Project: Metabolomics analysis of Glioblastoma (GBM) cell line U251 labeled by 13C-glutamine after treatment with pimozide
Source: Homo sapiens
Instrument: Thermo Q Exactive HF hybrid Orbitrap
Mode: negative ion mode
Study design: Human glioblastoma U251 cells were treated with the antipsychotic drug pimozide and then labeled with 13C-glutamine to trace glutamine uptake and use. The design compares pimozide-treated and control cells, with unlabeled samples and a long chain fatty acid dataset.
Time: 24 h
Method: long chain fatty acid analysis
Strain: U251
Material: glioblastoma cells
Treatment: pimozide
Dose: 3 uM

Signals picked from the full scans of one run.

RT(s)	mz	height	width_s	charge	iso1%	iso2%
678	590.347	1.7e6	3	1	34	10
679	697.231	1.5e6	8	1	42	15
680	199.171	2.3e7	3	1	13	2
680	524.289	3.9e6	13	-	-	-
680	699.419	1.2e6	3	1	37	10
680	685.403	9.8e5	3	1	40	-
681	630.379	1.0e6	3	1	38	-
682	522.284	7.4e7	13	1	27	-
682	478.295	2.0e6	3	1	26	-
682	616.364	1.4e6	3	-	-	-
682	622.211	1.2e6	9	1	37	15
683	544.265	1.6e6	11	1	29	-
683	466.294	2.1e6	3	1	26	5
683	269.212	1.7e6	5	-	-	-
683	537.331	9.2e5	3	1	31	-
684	335.190	7.2e5	4	-	-	-
684	551.343	9.9e5	3	-	-	-
686	645.306	1.7e6	5	1	36	-
686	554.347	4.1e6	3	1	30	7
686	568.362	3.0e6	3	1	31	6
686	223.171	1.8e6	3	1	16	7
688	344.174	6.6e6	3	-	-	-
688	389.176	1.9e6	3	1	29	-
688	343.171	2.5e7	3	-	-	-
688	345.177	9.5e5	3	-	-	-
689	570.284	2.6e6	5	1	32	-
689	536.299	1.0e6	12	-	-	-
691	552.367	5.4e6	3	1	31	-
691	566.385	3.7e6	3	1	31	5
692	528.309	9.7e6	3	1	30	6
692	483.273	1.9e6	5	1	26	11
692	235.170	1.8e6	3	1	15	-
693	621.306	3.5e7	12	1	32	-
693	362.237	1.6e6	4	1	22	5
693	546.283	1.1e6	5	1	29	-
693	397.227	4.2e6	4	1	21	6
693	271.228	3.1e6	3	-	-	-
693	573.303	2.4e6	5	1	22	-
693	721.232	8.3e5	12	1	46	-
694	572.300	7.4e6	5	-	-	-
695	616.364	3.7e6	2	1	36	8
695	630.379	2.6e6	3	1	36	9
696	462.299	1.1e7	6	1	25	4
696	339.200	7.7e5	3	1	24	-
697	293.179	6.2e7	8	1	17	4
698	587.366	9.1e5	6	1	32	-
698	393.105	8.3e5	7	-	-	-
699	647.321	6.9e6	11	-	-	-
699	550.351	2.0e6	5	-	-	-
699	564.368	1.5e6	5	1	28	-
699	441.253	1.2e6	5	1	26	-
700	450.299	1.4e6	3	1	28	-
700	620.458	7.9e5	3	1	41	-
701	372.276	2.3e6	3	-	-	-
701	606.378	1.5e6	4	1	37	11
701	386.292	1.4e6	3	1	23	4
701	648.325	2.3e6	11	1	26	-
701	592.362	2.2e6	4	1	34	-
701	537.329	1.8e6	3	1	26	5
701	551.344	1.7e6	3	1	30	-
702	299.259	1.8e6	3	1	20	-
705	323.190	1.1e6	10	-	-	-
705	451.306	7.2e5	3	1	31	7
705	386.292	1.0e6	3	1	24	3
706	504.310	2.1e6	3	1	29	5
706	250.145	2.0e7	4	1	15	2
708	492.310	8.7e5	3	1	29	5
709	585.305	1.7e6	8	-	-	-
709	607.382	1.1e6	3	1	24	-
709	592.363	4.8e6	3	1	34	-
709	606.378	3.3e6	3	-	-	-
710	480.310	1.1e7	3	1	25	5
710	548.299	1.5e6	5	-	-	-
710	269.212	1.2e6	4	1	18	-
711	494.362	1.4e6	3	-	-	-
711	480.346	2.1e6	3	1	27	-
712	580.363	3.4e6	3	1	32	-
712	594.378	2.4e6	3	1	33	7
712	450.299	2.0e6	3	1	26	4
713	583.326	1.6e6	8	1	32	-
713	205.160	1.6e7	3	1	16	1
713	568.363	1.5e7	3	1	30	6
713	582.378	1.0e7	3	1	31	7
713	635.322	5.6e6	4	1	33	8
714	572.300	1.1e7	5	1	32	7
716	249.150	1.5e6	4	1	9	-
716	664.421	2.0e6	3	1	39	10
717	623.322	1.0e7	5	1	32	7
717	347.172	3.3e6	8	1	25	8
717	361.188	1.8e6	8	1	26	9
717	301.166	9.6e5	9	-	-	-
717	485.279	7.9e5	5	-	-	-
718	299.259	3.7e6	7	1	20	-
719	510.291	2.6e6	9	-	-	-
719	339.200	8.3e5	10	1	22	-
720	225.186	6.9e6	3	1	16	20
720	509.289	9.3e6	9	-	-	-
720	511.294	8.6e5	9	-	-	-
721	647.322	1.8e7	5	1	35	8
721	658.420	9.5e5	3	1	42	11
